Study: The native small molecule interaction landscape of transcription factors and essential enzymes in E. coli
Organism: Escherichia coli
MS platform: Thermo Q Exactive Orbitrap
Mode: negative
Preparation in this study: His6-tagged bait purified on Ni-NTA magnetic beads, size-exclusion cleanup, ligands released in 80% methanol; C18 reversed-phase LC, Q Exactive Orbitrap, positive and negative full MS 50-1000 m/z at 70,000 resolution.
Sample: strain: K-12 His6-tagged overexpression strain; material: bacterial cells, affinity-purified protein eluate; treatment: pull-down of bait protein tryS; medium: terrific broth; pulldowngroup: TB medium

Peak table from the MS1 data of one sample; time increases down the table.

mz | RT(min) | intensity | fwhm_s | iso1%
202.108 | 5.12 | 1.5e4 | 19 | -
211.060 | 5.12 | 1.5e4 | 13 | -
302.985 | 5.14 | 2.2e4 | 173 | -
171.847 | 5.14 | 1.7e4 | 46 | -
223.097 | 5.14 | 1.7e4 | 51 | -
174.949 | 5.14 | 1.6e4 | 8 | -
225.185 | 5.14 | 1.6e4 | 34 | -
281.139 | 5.17 | 1.9e4 | 59 | -
343.176 | 5.19 | 1.8e4 | 24 | -
167.107 | 5.19 | 1.8e4 | 33 | -
137.096 | 5.19 | 1.5e4 | 11 | -
389.181 | 5.21 | 1.7e4 | 20 | -
327.145 | 5.23 | 1.8e4 | 37 | -
371.171 | 5.23 | 1.5e4 | 14 | -
173.117 | 5.25 | 3.8e4 | 360 | -
313.931 | 5.25 | 3.2e4 | 28 | -
315.181 | 5.25 | 2.4e4 | 69 | -
193.035 | 5.25 | 2.0e4 | 126 | -
201.039 | 5.25 | 1.8e4 | 46 | -
188.092 | 5.25 | 1.7e4 | 25 | -
231.050 | 5.25 | 1.7e4 | 10 | -
191.070 | 5.25 | 1.6e4 | 11 | -
176.935 | 5.27 | 5.0e4 | 17 | -
166.983 | 5.27 | 3.2e4 | 157 | -
118.997 | 5.27 | 3.1e4 | 31 | -
290.893 | 5.27 | 2.8e4 | 27 | -
166.992 | 5.27 | 2.6e4 | 9 | -
132.867 | 5.27 | 2.5e4 | 43 | -
368.870 | 5.27 | 2.2e4 | 11 | -
305.124 | 5.27 | 1.6e4 | 45 | -
159.083 | 5.27 | 1.6e4 | 23 | -
210.040 | 5.27 | 1.5e4 | 17 | -
294.831 | 5.29 | 3.1e4 | 9 | -
116.961 | 5.29 | 2.6e4 | 23 | -
195.050 | 5.29 | 2.4e4 | 99 | -
301.165 | 5.29 | 2.3e4 | 103 | -
152.985 | 5.29 | 2.0e4 | 71 | -
275.150 | 5.29 | 1.9e4 | 46 | -
299.113 | 5.29 | 1.8e4 | 24 | -
154.964 | 5.29 | 1.7e4 | 9 | -
219.050 | 5.29 | 1.7e4 | 36 | -
269.077 | 5.29 | 1.6e4 | 40 | -
221.066 | 5.29 | 1.6e4 | 28 | -
204.087 | 5.29 | 1.6e4 | 24 | -
285.170 | 5.29 | 1.3e4 | 11 | -
197.902 | 5.31 | 2.2e4 | 33 | -
209.118 | 5.31 | 1.9e4 | 65 | -
263.113 | 5.31 | 1.6e4 | 8 | -
217.853 | 5.33 | 7.6e4 | 22 | -
256.846 | 5.33 | 4.7e4 | 19 | -
214.859 | 5.33 | 3.3e4 | 20 | -
180.841 | 5.33 | 3.2e4 | 37 | -
178.843 | 5.33 | 2.9e4 | 33 | -
218.851 | 5.33 | 2.0e4 | 13 | -
233.066 | 5.33 | 1.7e4 | 13 | -
189.127 | 5.33 | 1.7e4 | 23 | -
240.087 | 5.36 | 5.4e4 | 17 | -
139.050 | 5.38 | 1.9e4 | 240 | -
250.144 | 5.38 | 1.8e4 | 36 | -
205.034 | 5.38 | 1.7e4 | 14 | -
278.828 | 5.40 | 2.1e4 | 18 | -
281.160 | 5.40 | 1.6e4 | 11 | -
330.308 | 5.40 | 1.6e4 | 29 | -
211.170 | 5.40 | 1.6e4 | 9 | -
162.981 | 5.44 | 1.9e4 | 41 | -
109.028 | 5.44 | 1.6e4 | 22 | -
134.046 | 5.44 | 1.4e4 | 10 | -
144.102 | 5.46 | 2.5e4 | 9 | -
234.157 | 5.46 | 2.4e4 | 297 | -
338.795 | 5.46 | 2.0e4 | 9 | -
134.067 | 5.48 | 2.9e4 | 18 | -
123.055 | 5.48 | 1.4e4 | 10 | -
125.899 | 5.50 | 8.5e4 | 6 | -
401.327 | 5.50 | 2.6e4 | 296 | -
300.810 | 5.50 | 2.1e4 | 20 | -
225.185 | 5.50 | 1.6e4 | 11 | -
138.909 | 5.53 | 2.9e4 | 61 | -
283.155 | 5.53 | 2.1e4 | 110 | -
257.239 | 5.53 | 1.9e4 | 38 | -
262.852 | 5.53 | 1.8e4 | 22 | -
107.016 | 5.53 | 1.7e4 | 14 | -
206.897 | 5.53 | 1.6e4 | 19 | -
311.186 | 5.55 | 1.1e5 | 8 | -
179.074 | 5.55 | 9.8e4 | 8 | -
215.164 | 5.55 | 6.1e4 | 9 | -
244.874 | 5.55 | 5.7e4 | 50 | -
177.055 | 5.55 | 2.2e4 | 250 | -
340.794 | 5.55 | 1.7e4 | 15 | -
242.103 | 5.55 | 1.7e4 | 15 | -
157.013 | 5.57 | 1.7e4 | 24 | -
163.087 | 5.59 | 3.3e4 | 355 | -
299.186 | 5.59 | 2.5e4 | 36 | -
277.144 | 5.61 | 7.7e4 | 6 | -
293.175 | 5.61 | 2.0e4 | 41 | -
188.092 | 5.61 | 1.9e4 | 8 | -
150.063 | 5.61 | 1.8e4 | 52 | -
218.895 | 5.63 | 1.6e4 | 27 | -
125.899 | 5.65 | 1.1e5 | 11 | -
390.831 | 5.65 | 3.2e4 | 33 | -
350.839 | 5.65 | 2.9e4 | 38 | -
241.870 | 5.65 | 1.9e4 | 34 | -
181.013 | 5.65 | 1.7e4 | 17 | -
150.008 | 5.67 | 2.8e4 | 90 | -
196.024 | 5.67 | 1.7e4 | 11 | -
166.956 | 5.69 | 2.7e4 | 42 | -
327.254 | 5.72 | 2.5e4 | 10 | -
191.070 | 5.72 | 1.7e4 | 11 | -
341.160 | 5.72 | 1.4e4 | 8 | -
456.803 | 5.74 | 2.3e4 | 29 | -
144.974 | 5.74 | 2.2e4 | 33 | -
324.859 | 5.74 | 2.1e4 | 25 | -
190.954 | 5.76 | 3.3e4 | 42 | -
140.977 | 5.76 | 3.1e4 | 32 | -
440.860 | 5.76 | 3.0e4 | 29 | -
256.926 | 5.76 | 2.3e4 | 32 | -
201.149 | 5.76 | 1.8e4 | 36 | -
137.096 | 5.76 | 1.7e4 | 8 | -
244.985 | 5.78 | 1.3e5 | 13 | -
188.938 | 5.78 | 7.8e4 | 37 | -
180.988 | 5.78 | 7.4e4 | 17 | -
163.078 | 5.78 | 2.3e4 | 60 | -
144.054 | 5.78 | 1.7e4 | 19 | -
334.896 | 5.80 | 9.1e4 | 31 | -
400.867 | 5.80 | 6.2e4 | 28 | -
296.919 | 5.80 | 2.3e4 | 23 | -
546.824 | 5.80 | 1.9e4 | 14 | -
202.952 | 5.80 | 1.5e4 | 10 | -
269.077 | 5.80 | 1.4e4 | 11 | -
284.867 | 5.82 | 5.4e4 | 46 | -
317.124 | 5.82 | 1.6e4 | 9 | -
144.990 | 5.82 | 1.4e4 | 9 | -
506.831 | 5.84 | 2.1e4 | 18 | -
362.890 | 5.84 | 1.6e4 | 13 | -
116.042 | 5.84 | 1.3e4 | 13 | -
122.966 | 5.86 | 8.2e4 | 42 | -
161.063 | 5.86 | 3.0e4 | 40 | -
168.102 | 5.86 | 1.8e4 | 203 | -
210.040 | 5.86 | 1.7e4 | 19 | -
184.967 | 5.89 | 4.8e4 | 37 | -
206.949 | 5.89 | 1.9e4 | 23 | -
145.068 | 5.89 | 1.8e4 | 56 | -
294.903 | 5.91 | 4.7e4 | 31 | -
160.083 | 5.91 | 4.0e4 | 15 | -
170.035 | 5.91 | 1.8e4 | 11 | -
389.181 | 5.91 | 1.6e4 | 14 | -
147.080 | 5.95 | 2.8e4 | 18 | -
225.185 | 5.95 | 1.6e4 | 20 | -
1381.968 | 5.95 | 1.4e4 | 9 | -
221.118 | 5.97 | 1.8e4 | 42 | -
145.065 | 5.97 | 1.6e4 | 9 | -
311.222 | 5.99 | 1.9e4 | 11 | -
167.107 | 5.99 | 1.6e4 | 23 | -
234.932 | 5.99 | 1.5e4 | 10 | -
237.113 | 6.01 | 3.3e4 | 47 | -
175.087 | 6.01 | 3.1e4 | 10 | -
216.830 | 6.01 | 2.7e4 | 140 | -
209.081 | 6.01 | 2.2e4 | 278 | -
271.191 | 6.03 | 4.5e4 | 11 | -
175.024 | 6.05 | 3.7e4 | 167 | -
219.050 | 6.05 | 2.1e4 | 18 | -
215.009 | 6.05 | 1.8e4 | 6 | -
250.144 | 6.05 | 1.6e4 | 13 | -
188.100 | 6.10 | 2.1e4 | 59 | -
226.006 | 6.10 | 2.0e4 | 42 | -
221.066 | 6.10 | 1.7e4 | 19 | -
181.035 | 6.12 | 3.0e4 | 29 | -
293.124 | 6.12 | 1.9e4 | 16 | -
125.899 | 6.14 | 1.4e5 | 27 | -
173.956 | 6.14 | 1.1e5 | 191 | -
174.954 | 6.14 | 8.0e4 | 113 | -
135.029 | 6.14 | 7.3e4 | 150 | -
147.029 | 6.14 | 6.9e4 | 229 | -
155.946 | 6.14 | 6.7e4 | 47 | -
166.993 | 6.14 | 6.1e4 | 10 | -
191.055 | 6.14 | 5.0e4 | 209 | -
156.943 | 6.14 | 3.9e4 | 69 | -
242.066 | 6.14 | 3.5e4 | 135 | -
313.931 | 6.14 | 3.0e4 | 29 | -
171.977 | 6.14 | 2.9e4 | 179 | -
188.092 | 6.14 | 2.6e4 | 30 | -
153.966 | 6.14 | 2.5e4 | 201 | -
359.171 | 6.14 | 2.3e4 | 9 | -
298.943 | 6.14 | 2.2e4 | 10 | -
181.013 | 6.14 | 2.1e4 | 19 | -
171.847 | 6.14 | 2.0e4 | 33 | -
253.082 | 6.14 | 2.0e4 | 19 | -
433.244 | 6.14 | 1.8e4 | 18 | -
179.034 | 6.16 | 2.4e4 | 238 | -
202.108 | 6.16 | 2.0e4 | 20 | -
235.118 | 6.16 | 1.9e4 | 29 | -
230.985 | 6.18 | 1.2e5 | 9 | -
270.207 | 6.18 | 6.5e4 | 5 | -
176.935 | 6.18 | 2.8e4 | 24 | -
144.073 | 6.18 | 2.2e4 | 71 | -
109.028 | 6.18 | 2.0e4 | 25 | -
307.139 | 6.18 | 1.6e4 | 13 | -
191.019 | 6.20 | 7.0e4 | 56 | -
270.904 | 6.20 | 5.4e4 | 65 | -
207.050 | 6.20 | 2.6e4 | 149 | -
130.991 | 6.20 | 2.1e4 | 24 | -
